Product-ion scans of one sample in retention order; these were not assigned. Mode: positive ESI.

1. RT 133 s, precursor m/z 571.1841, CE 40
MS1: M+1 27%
peak 300.9554 I=13
peak 306.7010 I=6
peak 307.1007 I=8
peak 346.3210 I=8
peak 571.1829 I=100

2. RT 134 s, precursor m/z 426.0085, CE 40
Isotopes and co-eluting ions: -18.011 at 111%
peak 84.0812 I=16
peak 98.9757 I=28
peak 170.9964 I=19
peak 201.0074 I=18
peak 208.8829 I=18
peak 217.1718 I=100
peak 243.0180 I=16
peak 261.0290 I=28
peak 300.9779 I=17
peak 305.9676 I=27

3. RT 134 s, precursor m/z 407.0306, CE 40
peak 57.0707 I=36
peak 90.9476 I=42
peak 119.0189 I=47
peak 127.0242 I=62
peak 145.0345 I=100
peak 195.0505 I=48
peak 215.0169 I=88
peak 245.0622 I=39
peak 300.9525 I=47
peak 395.3805 I=36

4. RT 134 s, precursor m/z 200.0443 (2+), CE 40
peak 55.9351 I=9
peak 96.0528 I=15
peak 124.0476 I=15
peak 140.0469 I=24
peak 141.0501 I=100
peak 156.0737 I=29
peak 164.1070 I=19
peak 183.9123 I=18
peak 201.9228 I=13
peak 215.7997 I=19

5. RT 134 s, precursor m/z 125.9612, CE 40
peak 57.9742 I=34
peak 66.0274 I=31
peak 69.0344 I=34
peak 98.0603 I=100

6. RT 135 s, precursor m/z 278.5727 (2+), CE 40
peak 55.9352 I=27
peak 72.9378 I=49
peak 84.0450 I=55
peak 90.9482 I=48
peak 130.0500 I=41
peak 147.9817 I=40
peak 149.0234 I=86
peak 165.9927 I=45
peak 205.9874 I=100
peak 217.2769 I=34

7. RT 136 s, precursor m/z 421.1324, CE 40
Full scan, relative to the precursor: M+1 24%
peak 180.8886 I=4
peak 190.8730 I=5
peak 208.8839 I=5
peak 219.8593 I=16
peak 259.0807 I=6
peak 264.2742 I=5
peak 264.8720 I=5
peak 421.1312 I=100

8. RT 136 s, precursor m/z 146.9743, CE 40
peak 61.9866 I=54
peak 86.1182 I=50
peak 105.9079 I=51
peak 119.0487 I=89
peak 129.0181 I=100

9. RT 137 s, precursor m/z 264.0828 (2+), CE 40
peak 72.9379 I=26
peak 85.0288 I=17
peak 90.9483 I=19
peak 122.0715 I=100
peak 144.0479 I=28
peak 174.0454 I=16
peak 183.0503 I=18
peak 191.9720 I=43
peak 208.8835 I=18
peak 245.0508 I=22

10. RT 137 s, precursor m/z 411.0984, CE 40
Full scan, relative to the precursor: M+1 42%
peak 129.0036 I=14
peak 143.0190 I=18
peak 155.0189 I=14
peak 161.0296 I=13
peak 185.0300 I=29
peak 197.0303 I=11
peak 245.0507 I=100
peak 275.0609 I=16
peak 300.9721 I=15
peak 365.0920 I=13

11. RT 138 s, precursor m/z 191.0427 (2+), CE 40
peak 114.9842 I=44
peak 130.9790 I=83
peak 145.9665 I=40
peak 148.0756 I=100
peak 148.9896 I=28
peak 149.9611 I=23
peak 158.9741 I=29
peak 163.9769 I=26
peak 176.9846 I=40
peak 177.9564 I=52

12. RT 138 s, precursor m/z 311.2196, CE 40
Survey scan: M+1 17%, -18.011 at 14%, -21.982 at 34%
peak 55.9351 I=6
peak 121.0646 I=7
peak 208.8841 I=6
peak 216.0804 I=6
peak 216.1056 I=43
peak 220.8672 I=7
peak 236.9916 I=5
peak 284.8427 I=6
peak 300.9576 I=16
peak 311.2189 I=100

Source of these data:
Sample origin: Triticum aestivum
Instrument: Thermo Q Exactive HF-X Orbitrap
Run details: extract: 80% methanol; material: grain; strain: Zhengmai 7698; method: positive polarity, C18; sample source: wheat grains; chromatography: Reversed phase; Thermo Hypersil GOLD C18 (100 x 2.1mm, 1.9um)
Data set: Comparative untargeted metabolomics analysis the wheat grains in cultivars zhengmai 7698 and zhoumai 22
